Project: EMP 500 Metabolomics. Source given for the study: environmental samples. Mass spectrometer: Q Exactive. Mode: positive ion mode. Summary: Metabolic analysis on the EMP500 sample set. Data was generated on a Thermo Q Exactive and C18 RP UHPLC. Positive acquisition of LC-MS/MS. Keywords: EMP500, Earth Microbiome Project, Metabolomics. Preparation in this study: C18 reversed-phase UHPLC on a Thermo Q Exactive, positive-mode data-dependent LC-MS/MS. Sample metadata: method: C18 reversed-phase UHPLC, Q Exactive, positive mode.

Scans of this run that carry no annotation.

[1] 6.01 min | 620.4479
Minor (0-5%) | 69.0337; 81.0700; 93.0700; 95.0493; 95.0855; 107.0858; 109.1010; 121.1012; 135.0807; 161.1329; 255.1595; 261.1837; 280.1985; 294.2139; 299.1632; 319.2269; 341.2461; 485.3711
Intermediate (5-30%) | 137.0958; 181.1587; 222.1566; 277.1794; 291.1948; 295.1894; 375.2533
Dominant (30-100%) | 221.1538; 279.1949; 293.2104

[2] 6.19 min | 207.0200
Minor (0-5%) | 59.0496; 87.0439; 128.1581; 156.9913; 165.0775; 165.9904; 184.0018; 184.8217; 190.0969
Intermediate (5-30%) | 73.0651; 83.0605; 124.0872; 133.9748; 148.0869; 149.0714; 166.0978
Dominant (30-100%) | 115.9641; 165.1137

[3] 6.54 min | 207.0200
Minor (0-5%) | 73.0651; 75.0205; 84.0446; 116.0532; 125.0709; 147.0923; 148.0765; 165.0762; 165.9913
Intermediate (5-30%) | 83.0605; 124.0868; 133.9747; 148.0870; 149.0708; 166.0980; 184.0016
Dominant (30-100%) | 115.9642; 165.1136

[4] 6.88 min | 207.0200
Minor (0-5%) | 61.9454; 84.0447; 93.9336; 125.0711; 156.9905; 165.0773; 167.8967; 190.0974
Intermediate (5-30%) | 73.0651; 83.0604; 124.0869; 133.9746; 148.0869; 149.0711; 165.9912; 166.0974; 184.0014
Dominant (30-100%) | 115.9641; 165.1136

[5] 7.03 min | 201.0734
Intermediate (5-30%) | 111.9564; 130.0220; 141.0659; 147.8585
Dominant (30-100%) | 128.1435; 201.0737

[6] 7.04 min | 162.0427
Minor (0-5%) | 59.0608; 95.0603; 98.0001; 121.0759; 122.0194; 122.0844; 135.0919; 140.0824
Intermediate (5-30%) | 90.9767; 122.0003; 122.0714
Dominant (30-100%) | 121.0163; 139.0269; 162.0429

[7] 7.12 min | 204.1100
Minor (0-5%) | 100.0752; 157.9052
Intermediate (5-30%) | 90.9768; 121.0162; 121.0763; 122.0712; 139.0267; 162.1025; 162.9078; 162.9982; 163.0861; 163.0984; 186.1024; 187.0987
Dominant (30-100%) | 162.0429; 204.1105

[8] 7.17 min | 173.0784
Minor (0-5%) | 59.0608; 60.0448; 71.0605; 85.0763; 89.0708; 113.0713; 114.0553; 114.0912; 165.8039
Intermediate (5-30%) | 72.0447; 131.0646; 131.0816
Dominant (30-100%) | 130.0612; 173.0789

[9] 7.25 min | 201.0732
Minor (0-5%) | 57.9560; 64.9776; 79.8957; 81.0487; 101.0600; 193.1413
Intermediate (5-30%) | 90.9767; 128.1433
Dominant (30-100%) | 201.0735

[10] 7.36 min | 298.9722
Minor (0-5%) | 63.9736; 64.9778; 80.9479; 87.9771; 104.0087; 135.0036; 190.0206; 230.9850; 248.0864
Intermediate (5-30%) | 87.0442; 184.8888
Dominant (30-100%) | 90.9767; 162.9980

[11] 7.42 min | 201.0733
Intermediate (5-30%) | 128.1435
Dominant (30-100%) | 90.9767; 201.0735

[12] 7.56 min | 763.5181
Intermediate (5-30%) | 60.0449
Dominant (30-100%) | 59.0609; 101.0711

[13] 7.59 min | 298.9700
Minor (0-5%) | 64.9779; 68.9230; 87.9770; 104.0085; 135.0025; 148.0636; 164.0012; 185.8894; 190.0208; 241.2513
Intermediate (5-30%) | 87.0444; 184.8895; 230.9854
Dominant (30-100%) | 90.9767; 162.9980

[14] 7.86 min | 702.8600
Minor (0-5%) | 57.9707; 66.9329; 77.9128; 222.8674; 250.0322; 290.7957; 647.9136; 649.1431
Intermediate (5-30%) | 362.9283
Dominant (30-100%) | 90.9767; 158.9643; 226.9515

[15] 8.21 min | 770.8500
Minor (0-5%) | 75.0950; 80.9483; 216.9252; 227.9568; 380.3220; 388.2667; 637.6177
Intermediate (5-30%) | 294.9409; 362.9264; 430.9168
Dominant (30-100%) | 90.9767; 158.9642; 226.9518

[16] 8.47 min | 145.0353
Minor (0-5%) | 56.9653; 62.9295; 81.0144; 85.9632; 86.9558; 97.0077; 99.0440; 103.9558; 118.9674; 125.9865; 134.0127
Intermediate (5-30%) | 102.9703; 120.9809; 121.9662
Dominant (30-100%) | 84.9598; 122.0193

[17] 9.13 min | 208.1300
Minor (0-5%) | 58.0657; 87.0447; 99.0733; 103.0396; 107.1205; 120.9814; 162.0074; 203.9394
Intermediate (5-30%) | 102.9703; 125.9868; 184.9698; 208.1335
Dominant (30-100%) | 84.9599; 143.9969; 149.0601
